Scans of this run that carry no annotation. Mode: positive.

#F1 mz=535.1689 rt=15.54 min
pk 419.8791 40
pk 433.0789 61
pk 450.1840 42
pk 475.1483 103
pk 477.1221 67
pk 477.8197 62
pk 479.2422 45
pk 493.3805 44
pk 499.2945 101
pk 517.1293 999
pk 518.3291 372
pk 524.1017 40
pk 526.9777 222

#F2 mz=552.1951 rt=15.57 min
pk 296.0989 151
pk 419.4518 49
pk 466.8342 87
pk 467.9970 41
pk 470.3868 327
pk 492.1549 151
pk 493.1859 67
pk 494.3605 149
pk 495.3358 269
pk 496.2912 999
pk 508.3386 51
pk 510.1052 41
pk 516.1328 75
pk 517.0891 66
pk 533.7266 126
pk 534.6979 180
pk 535.3699 454
pk 543.9223 55

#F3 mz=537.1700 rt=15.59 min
pk 211.0114 63
pk 239.1794 67
pk 281.2384 201
pk 282.1838 99
pk 370.8331 63
pk 421.4959 86
pk 437.1310 72
pk 452.0848 192
pk 452.9700 63
pk 455.2612 112
pk 461.8248 70
pk 477.1794 217
pk 478.9140 386
pk 501.3677 213
pk 504.0834 172
pk 514.5704 71
pk 519.1489 999
pk 520.0882 695

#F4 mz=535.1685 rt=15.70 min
pk 191.1642 95
pk 255.2101 106
pk 349.3522 113
pk 371.3100 168
pk 419.0702 134
pk 449.7142 125
pk 459.3208 97
pk 475.3103 105
pk 476.4552 156
pk 477.1494 360
pk 478.1536 116
pk 491.5337 100
pk 498.7131 105
pk 499.4154 406
pk 517.2029 999
pk 518.1900 224
pk 525.9567 94
pk 527.0046 255

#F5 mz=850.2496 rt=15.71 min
pk 147.0649 40
pk 149.0450 111
pk 207.0319 58
pk 221.0839 71
pk 223.0634 156
pk 225.0418 71
pk 266.9991 189
pk 281.0507 329
pk 285.0091 252
pk 299.0616 173
pk 341.0174 361
pk 355.0698 999
pk 359.0285 187
pk 371.1014 55
pk 429.0894 109

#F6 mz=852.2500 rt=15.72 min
pk 281.0016 55
pk 355.0265 247
pk 356.0392 118
pk 357.0376 191
pk 371.0118 98
pk 372.0283 58
pk 373.0638 69
pk 429.0045 77
pk 431.0656 77
pk 445.0128 95
pk 446.0733 60
pk 447.0478 92
pk 503.1884 67
pk 504.0581 42
pk 505.1148 108
pk 579.1492 96
pk 816.0814 129
pk 817.1174 999

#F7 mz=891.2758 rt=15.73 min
pk 282.9919 254
pk 444.9818 321
pk 609.6378 999
pk 620.5817 241
pk 631.7324 674
pk 649.6933 384
pk 747.4614 387
pk 797.6036 287
pk 805.7618 387
pk 806.5035 373
pk 809.3694 532
pk 831.3660 354
pk 832.5342 329
pk 846.0646 326
pk 846.8800 315
pk 868.5847 314
pk 872.6087 277
pk 882.8843 766

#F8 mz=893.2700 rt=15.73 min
pk 265.9796 257
pk 449.1153 993
pk 523.0314 378
pk 607.4990 999
pk 627.4701 259
pk 631.1550 306
pk 632.1020 353
pk 655.7328 291
pk 670.7391 333
pk 674.5164 342
pk 807.7863 351
pk 808.5343 264
pk 833.2982 623
pk 837.5359 748
pk 850.6543 298
pk 857.1651 458
pk 858.8806 399
pk 876.8431 421

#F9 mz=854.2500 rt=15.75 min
pk 355.0633 106
pk 356.0688 108
pk 357.0632 232
pk 358.1020 118
pk 359.1378 62
pk 371.1131 40
pk 373.1700 62
pk 431.0662 77
pk 446.1909 51
pk 447.0463 72
pk 449.1470 50
pk 505.1498 100
pk 506.2144 44
pk 507.1049 61
pk 581.1484 46
pk 802.9949 44
pk 818.3185 258
pk 819.1790 999

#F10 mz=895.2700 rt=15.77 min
pk 283.7684 180
pk 309.1170 137
pk 448.9913 999
pk 450.9490 360
pk 541.2221 521
pk 543.1205 344
pk 559.2562 139
pk 608.6172 392
pk 639.5163 256
pk 656.3959 368
pk 816.3630 195
pk 833.6303 143
pk 835.5798 279
pk 851.6176 215
pk 859.3833 201
pk 877.4147 382
pk 879.0920 226
pk 880.6158 194

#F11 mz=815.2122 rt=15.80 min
pk 266.8871 323
pk 281.0917 324
pk 355.1418 999
pk 415.0250 226
pk 429.2160 145
pk 503.1694 381
pk 614.4868 189
pk 678.6932 140
pk 681.1162 260
pk 697.6136 604
pk 727.5405 183
pk 729.8085 207
pk 755.9759 242
pk 757.6891 251
pk 779.3687 233
pk 779.9771 143
pk 796.9578 183
pk 797.7673 262

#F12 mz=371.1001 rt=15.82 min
pk 149.0446 75
pk 266.9987 888
pk 281.0515 109
pk 285.0093 999
pk 299.0610 47
pk 355.0695 973

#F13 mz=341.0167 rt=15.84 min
pk 324.9982 999
pk 326.0294 234
pk 327.0481 68

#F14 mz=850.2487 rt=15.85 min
pk 98.0234 49
pk 140.0361 40
pk 149.0444 101
pk 221.0858 76
pk 223.0634 95
pk 225.0410 64
pk 266.9978 216
pk 281.0507 368
pk 285.0098 206
pk 299.0620 169
pk 341.0166 407
pk 355.0695 999
pk 359.0280 153
pk 429.0879 110

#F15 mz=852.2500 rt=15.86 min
pk 281.0602 55
pk 355.0578 238
pk 356.0601 149
pk 357.0302 223
pk 371.0974 82
pk 372.1359 48
pk 373.1434 69
pk 431.1039 56
pk 444.9075 80
pk 445.9819 43
pk 447.1002 65
pk 503.1039 54
pk 504.1172 54
pk 505.1506 98
pk 521.2252 49
pk 578.9062 121
pk 816.4100 308
pk 817.1828 999

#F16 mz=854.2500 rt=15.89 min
pk 282.9994 44
pk 355.0261 145
pk 356.1027 131
pk 357.0670 239
pk 358.0854 70
pk 359.1275 87
pk 371.1376 49
pk 373.1095 88
pk 431.1821 45
pk 446.1266 49
pk 447.0504 97
pk 448.1328 52
pk 507.1503 58
pk 580.1829 51
pk 581.1431 80
pk 817.4129 100
pk 818.6105 225
pk 819.2358 999

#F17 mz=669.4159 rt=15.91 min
pk 194.0967 203
pk 283.1421 181
pk 337.3395 128
pk 383.1456 91
pk 419.7409 170
pk 467.3493 145
pk 483.2354 220
pk 507.4226 98
pk 511.1847 92
pk 531.5372 110
pk 541.2175 113
pk 548.1615 111
pk 554.8719 204
pk 583.9106 250
pk 609.3611 247
pk 611.4713 999
pk 637.3289 104
pk 651.4914 823

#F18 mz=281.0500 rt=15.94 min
pk 125.0684 72
pk 127.0499 92
pk 135.0113 81
pk 147.1335 62
pk 151.1035 87
pk 168.0982 79
pk 169.1823 67
pk 206.1865 548
pk 207.1250 999
pk 221.1527 228
pk 241.1131 44
pk 245.1978 250
pk 249.2633 68
pk 263.2422 419
pk 264.7450 160

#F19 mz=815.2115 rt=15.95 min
pk 355.1013 131
pk 368.8896 118
pk 388.1816 101
pk 660.0765 65
pk 697.5612 999
pk 698.5167 78
pk 699.5838 136
pk 730.2632 130
pk 753.1682 64
pk 755.6417 228
pk 756.4748 63
pk 757.5937 254
pk 759.5280 73
pk 777.6177 127
pk 779.5798 76
pk 784.6097 63
pk 795.4418 51
pk 797.6203 295

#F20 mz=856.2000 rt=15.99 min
pk 357.1199 199
pk 358.0518 137
pk 796.5603 134
pk 820.2876 177
pk 821.1918 999
pk 838.6416 174

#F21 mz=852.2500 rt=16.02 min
pk 281.0522 58
pk 355.1305 280
pk 356.1397 137
pk 357.0363 235
pk 371.0707 132
pk 372.1586 72
pk 373.1526 58
pk 429.1817 78
pk 430.2167 62
pk 431.2547 63
pk 445.1456 103
pk 446.1508 86
pk 447.1437 115
pk 503.1099 66
pk 505.1546 169
pk 579.1458 116
pk 816.3559 394
pk 817.2022 999

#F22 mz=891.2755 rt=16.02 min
pk 445.1329 370
pk 557.2502 180
pk 631.6000 181
pk 647.1671 421
pk 675.4772 155
pk 676.5184 140
pk 697.6483 452
pk 698.5838 382
pk 773.0005 283
pk 805.8806 633
pk 806.7811 999
pk 809.7546 155
pk 828.1746 256
pk 831.3302 512
pk 832.7513 640
pk 847.3407 151
pk 872.6553 256
pk 873.5944 271

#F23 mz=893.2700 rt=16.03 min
pk 456.2805 267
pk 537.2556 270
pk 615.0321 372
pk 651.2989 231
pk 750.4360 381
pk 769.1176 218
pk 775.1221 213
pk 804.9351 225
pk 808.6050 999
pk 830.5145 711
pk 833.4692 911
pk 836.0966 393
pk 857.1388 336
pk 861.6112 275
pk 863.5507 350
pk 874.6662 411
pk 875.7581 619
pk 878.9651 265

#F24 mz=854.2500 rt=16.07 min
pk 105.0322 443
pk 227.1674 338
pk 232.9692 414
pk 345.1203 458
pk 398.4419 352
pk 416.1800 491
pk 417.1808 554
pk 473.4054 376
pk 595.8156 355
pk 634.7377 326
pk 635.3516 999
pk 650.9470 363

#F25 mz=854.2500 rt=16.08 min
pk 357.1242 272
pk 358.1249 97
pk 417.3120 67
pk 446.9745 118
pk 578.2002 58
pk 581.0015 67
pk 602.3263 98
pk 603.4517 106
pk 634.3727 92
pk 635.4120 483
pk 636.4003 140
pk 769.0511 115
pk 771.9568 63
pk 794.3995 90
pk 819.0079 999
pk 835.2506 103
pk 836.6321 146
pk 837.6376 260

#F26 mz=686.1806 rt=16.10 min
pk 207.0320 92
pk 223.0635 576
pk 225.0428 150
pk 266.9988 126
pk 281.0510 633
pk 285.0095 137
pk 297.0821 66
pk 299.0616 284
pk 341.0174 167
pk 355.0699 999
pk 359.0283 77
pk 429.0881 169

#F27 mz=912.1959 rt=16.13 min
pk 651.6566 72
pk 771.0858 97
pk 787.1407 327
pk 792.8142 49
pk 794.7310 45
pk 805.2032 46
pk 826.9127 185
pk 827.8032 137
pk 828.8658 47
pk 851.4247 73
pk 852.5480 152
pk 853.6744 94
pk 854.5922 88
pk 859.3163 54
pk 877.0795 999
pk 878.4655 56
pk 893.4725 100
pk 894.4376 71

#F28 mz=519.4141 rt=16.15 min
pk 301.0792 147
pk 401.1909 301
pk 403.4431 140
pk 433.8451 227
pk 434.8364 391
pk 445.2467 203
pk 457.1475 134
pk 459.1692 417
pk 460.1143 141
pk 461.1479 566
pk 461.9846 204
pk 463.2288 133
pk 474.9895 157
pk 477.2775 174
pk 483.3605 309
pk 500.6089 130
pk 501.4618 999
pk 502.2866 468

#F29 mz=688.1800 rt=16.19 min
pk 207.0318 147
pk 223.0633 999
pk 224.0639 200
pk 225.0578 317
pk 266.9986 164
pk 281.0507 822
pk 282.0508 260
pk 283.0479 455
pk 285.0093 133
pk 299.0610 394
pk 300.0610 139
pk 301.0585 255
pk 343.0159 151
pk 355.0696 905
pk 356.0705 478
pk 357.0671 987
pk 429.0867 108
pk 431.0875 243

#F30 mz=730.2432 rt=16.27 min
pk 147.0655 48
pk 149.0447 106
pk 207.0320 57
pk 221.0841 94
pk 223.0635 137
pk 225.0426 89
pk 251.0948 49
pk 266.9986 164
pk 281.0507 297
pk 285.0092 192
pk 299.0613 134
pk 341.0172 627
pk 355.0697 999
pk 359.0280 291
pk 371.1007 65
pk 429.0878 180

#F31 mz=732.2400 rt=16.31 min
pk 149.0453 160
pk 223.0647 180
pk 266.9996 247
pk 281.0509 302
pk 282.0514 133
pk 283.0479 208
pk 285.0100 192
pk 341.0172 645
pk 342.0170 275
pk 343.0157 559
pk 355.0699 924
pk 356.0703 575
pk 357.0676 999
pk 359.0281 290
pk 360.0303 166
pk 361.0259 254
pk 429.0895 140
pk 431.0853 202

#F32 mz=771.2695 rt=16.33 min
pk 324.9928 333
pk 493.1344 358
pk 535.1241 465
pk 549.0278 610
pk 629.2540 414
pk 643.2134 285
pk 673.4456 376
pk 686.0555 435
pk 686.9659 935
pk 711.7190 977
pk 712.6377 829
pk 713.5912 999
pk 715.3400 571
pk 727.3453 296
pk 739.4718 556
pk 752.3983 821
pk 753.7250 970
pk 762.5027 716

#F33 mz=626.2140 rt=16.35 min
pk 140.8917 48
pk 141.0172 44
pk 223.0637 334
pk 225.0428 61
pk 236.2172 47
pk 267.0003 70
pk 281.0512 364
pk 285.0098 147
pk 292.1137 42
pk 299.0614 149
pk 311.9316 41
pk 340.9899 51
pk 341.0188 223
pk 355.0698 999
pk 359.0278 105

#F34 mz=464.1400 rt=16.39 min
pk 147.0656 76
pk 149.0446 203
pk 326.9849 55
pk 341.0178 186
pk 342.0165 153
pk 343.0150 999
pk 359.0290 100
pk 360.0305 67
pk 361.0261 453
pk 431.0862 262

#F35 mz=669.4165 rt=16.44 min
pk 572.7326 52
pk 584.5023 51
pk 611.3402 999
pk 651.4253 60
pk 652.0611 61

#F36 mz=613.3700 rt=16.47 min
pk 444.1800 82
pk 445.1833 104
pk 499.2408 41
pk 500.2431 470
pk 501.2458 999
pk 556.3055 51
pk 557.3092 273

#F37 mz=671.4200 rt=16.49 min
pk 541.2898 44
pk 553.3714 59
pk 559.3008 199
pk 585.8524 51
pk 611.3685 141
pk 612.3517 999
pk 613.3860 401
pk 615.3708 64
pk 653.5145 99

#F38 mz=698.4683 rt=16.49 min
pk 109.8535 51
pk 133.9895 49
pk 183.2171 54
pk 206.9750 63
pk 348.6599 53
pk 387.0871 81
pk 443.1637 57
pk 488.6913 64
pk 499.2381 999
pk 552.2357 56
pk 555.3014 827
pk 611.3723 175

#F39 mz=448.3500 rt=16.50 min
pk 85.1003 151
pk 99.0901 109
pk 100.1369 52
pk 141.0852 449
pk 142.0967 236
pk 149.0779 50
pk 289.0859 348
pk 290.1173 554
pk 307.2068 79
pk 308.1278 173
pk 431.2242 74
pk 432.0662 999

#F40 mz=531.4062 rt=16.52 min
pk 111.1357 94
pk 167.1973 45
pk 185.2159 41
pk 273.2047 423
pk 291.1882 288
pk 345.2193 999
pk 513.3726 459

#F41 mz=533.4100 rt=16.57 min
pk 111.0751 158
pk 112.0869 46
pk 125.1481 51
pk 167.1307 72
pk 185.1779 57
pk 273.1528 290
pk 274.1713 365
pk 275.1588 349
pk 291.1756 212
pk 292.1742 278
pk 293.1480 292
pk 345.2302 494
pk 346.2014 821
pk 347.1708 999
pk 513.3140 51
pk 514.3915 537
pk 515.3559 833

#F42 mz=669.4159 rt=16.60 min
pk 258.9135 43
pk 385.1423 78
pk 401.1644 102
pk 402.1573 43
pk 579.5683 67
pk 597.6066 49
pk 599.7055 66
pk 609.2405 172
pk 611.4244 999
pk 630.4521 40
pk 651.6833 141
pk 652.6815 76

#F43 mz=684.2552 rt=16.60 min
pk 149.0442 67
pk 221.0842 120
pk 223.0631 132
pk 225.0433 41
pk 266.9985 174
pk 281.0509 292
pk 285.0093 181
pk 299.0612 112
pk 341.0174 149
pk 355.0695 999
pk 359.0289 79
pk 371.0958 42
pk 400.9858 49
pk 415.0351 43
pk 429.0918 64

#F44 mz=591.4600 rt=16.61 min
pk 183.1763 82
pk 209.1841 65
pk 221.2211 46
pk 350.9812 50
pk 385.4124 90
pk 448.1865 46
pk 474.2172 40
pk 531.7958 103
pk 532.5239 609
pk 533.3863 999
pk 567.8829 53
pk 572.7628 89
pk 573.5264 424
pk 574.4984 437

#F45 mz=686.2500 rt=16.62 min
pk 123.1477 91
pk 221.0830 159
pk 223.0631 167
pk 267.0005 115
pk 268.9975 110
pk 281.0498 130
pk 283.0502 115
pk 285.0094 233
pk 318.0843 93
pk 341.0123 102
pk 342.0133 94
pk 343.0162 211
pk 355.0686 659
pk 356.0715 466
pk 357.0673 999
pk 361.0225 99
pk 466.9554 110
pk 558.9266 97

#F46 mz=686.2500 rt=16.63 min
pk 355.0165 182
pk 356.0285 71
pk 356.9988 180
pk 373.1332 108
pk 447.0567 47
pk 579.1211 72
pk 594.1650 197
pk 595.1293 999
pk 599.5870 53

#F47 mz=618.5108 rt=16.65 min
pk 531.3505 999
pk 558.5961 57
pk 560.6293 49
pk 600.5412 95
pk 618.5137 486

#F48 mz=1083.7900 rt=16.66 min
pk 342.4152 344
pk 415.0465 230
pk 553.0288 469
pk 553.6430 292
pk 653.6425 332
pk 941.2318 268
pk 966.8358 307
pk 967.8075 936
pk 974.5525 306
pk 999.2047 999
pk 1024.2205 528
pk 1025.4857 555
pk 1026.5533 241
pk 1038.0336 218
pk 1039.6879 292
pk 1047.3993 239
pk 1051.9463 333
pk 1065.6697 302

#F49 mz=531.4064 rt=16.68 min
pk 111.0901 94
pk 167.1536 48
pk 185.1550 45
pk 273.1505 415
pk 291.1189 323
pk 345.1935 999
pk 513.3989 509

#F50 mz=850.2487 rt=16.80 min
pk 223.0358 57
pk 281.0120 146
pk 340.9995 154
pk 355.0543 498
pk 371.1376 228
pk 415.0936 86
pk 429.0848 588
pk 445.0336 439
pk 503.0278 304
pk 519.1050 937
pk 569.4661 86
pk 570.3829 67
pk 577.1052 510
pk 593.1270 999
pk 765.0934 145
pk 792.0365 75
pk 813.8499 84
pk 815.0790 533

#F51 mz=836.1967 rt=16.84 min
pk 147.0655 253
pk 149.0446 535
pk 221.0841 279
pk 223.0633 267
pk 225.0418 126
pk 266.9989 151
pk 281.0507 450
pk 285.0089 151
pk 299.0612 214
pk 341.0172 289
pk 355.0695 585
pk 359.0285 149
pk 400.9841 999
pk 415.0363 209
pk 418.9943 217
pk 460.9519 173
pk 475.0024 840
pk 489.0548 142

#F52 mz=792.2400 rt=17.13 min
pk 281.0048 79
pk 355.0605 74
pk 357.1415 64
pk 371.1040 105
pk 373.1593 80
pk 429.1252 114
pk 430.1046 91
pk 431.0964 178
pk 445.0956 81
pk 446.1368 65
pk 447.1540 102
pk 503.1157 175
pk 504.1254 205
pk 505.1121 445
pk 521.2337 82
pk 742.4312 245
pk 743.2148 999
pk 757.1899 322

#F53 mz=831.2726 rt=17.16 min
pk 184.0551 453
pk 384.9935 81
pk 488.7963 124
pk 627.2672 144
pk 691.4232 80
pk 701.4854 235
pk 711.6107 999
pk 715.5854 679
pk 743.1472 139
pk 746.4247 116
pk 771.3609 434
pk 772.7851 351
pk 787.8364 89
pk 793.3775 230
pk 795.1402 117
pk 805.1285 213
pk 812.7671 130
pk 813.3847 106

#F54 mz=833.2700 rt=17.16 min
pk 281.8262 182
pk 353.1834 210
pk 533.5428 167
pk 538.3523 217
pk 604.3381 610
pk 653.0532 205
pk 711.4434 260
pk 713.5651 999
pk 714.9290 178
pk 719.5831 435
pk 748.0314 189
pk 765.2255 368
pk 773.2724 615
pk 775.3710 290
pk 795.5455 220
pk 797.0038 295
pk 815.5529 810
pk 817.7595 157

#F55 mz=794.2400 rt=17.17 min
pk 283.0344 79
pk 357.0847 72
pk 373.1173 94
pk 430.1127 66
pk 431.1586 145
pk 432.1418 62
pk 433.0907 87
pk 447.1708 102
pk 449.1128 54
pk 504.2427 102
pk 505.1251 219
pk 506.2089 176
pk 507.1141 199
pk 523.2019 54
pk 729.1945 63
pk 743.9811 172
pk 745.1307 999
pk 759.3390 281

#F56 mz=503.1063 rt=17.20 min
pk 147.0655 387
pk 149.0447 656
pk 167.0549 63
pk 221.0842 225
pk 239.0946 41
pk 281.0510 999
pk 299.0617 444
pk 326.9656 285
pk 341.0177 241
pk 344.9764 222
pk 359.0289 97
pk 415.0367 457

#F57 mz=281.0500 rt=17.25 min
pk 105.0212 99
pk 123.1190 83
pk 149.0399 323
pk 150.0145 83
pk 150.9699 137
pk 163.1395 110
pk 164.0218 91
pk 165.1085 66
pk 169.1123 108
pk 205.1901 176
pk 206.1054 497
pk 207.0930 999
pk 211.1678 68
pk 235.1437 161
pk 245.2532 299
pk 249.1884 129
pk 263.2979 822
pk 264.0554 156

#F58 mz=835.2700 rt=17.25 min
pk 227.0512 209
pk 271.2750 240
pk 383.1758 189
pk 470.8469 163
pk 616.4706 429
pk 658.5306 163
pk 690.5869 284
pk 733.3090 217
pk 747.4842 187
pk 750.4998 999
pk 777.0267 209
pk 777.6777 674
pk 778.6742 240
pk 779.6666 231
pk 809.2214 167
pk 817.2510 250
pk 818.1284 412
pk 827.3087 381

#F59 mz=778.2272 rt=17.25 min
pk 146.9817 100
pk 149.0449 94
pk 207.0325 90
pk 223.0640 208
pk 225.0450 101
pk 266.9984 197
pk 281.0511 459
pk 285.0094 260
pk 299.0620 150
pk 341.0170 405
pk 353.1865 190
pk 355.0697 999
pk 359.0282 208
pk 429.0876 79
pk 573.4843 62
pk 595.4730 115
pk 721.4360 81
pk 722.4286 76

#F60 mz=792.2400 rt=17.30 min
pk 281.0261 124
pk 354.9888 66
pk 355.9803 69
pk 371.0524 113
pk 429.0369 131
pk 430.2037 99
pk 431.0688 181
pk 445.1163 89
pk 447.0689 104
pk 503.0543 105
pk 504.0831 177
pk 505.0972 481
pk 521.1869 112
pk 726.9718 76
pk 741.2289 86
pk 742.3633 229
pk 743.1752 999
pk 757.1707 318

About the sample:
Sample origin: Homo sapiens
MS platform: LTQ Velos ETD
Material: cerebrospinal fluid
Method: lipidomics LC-MS/MS positive mode
Clinical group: reference population (no known metabolic disease)
Title: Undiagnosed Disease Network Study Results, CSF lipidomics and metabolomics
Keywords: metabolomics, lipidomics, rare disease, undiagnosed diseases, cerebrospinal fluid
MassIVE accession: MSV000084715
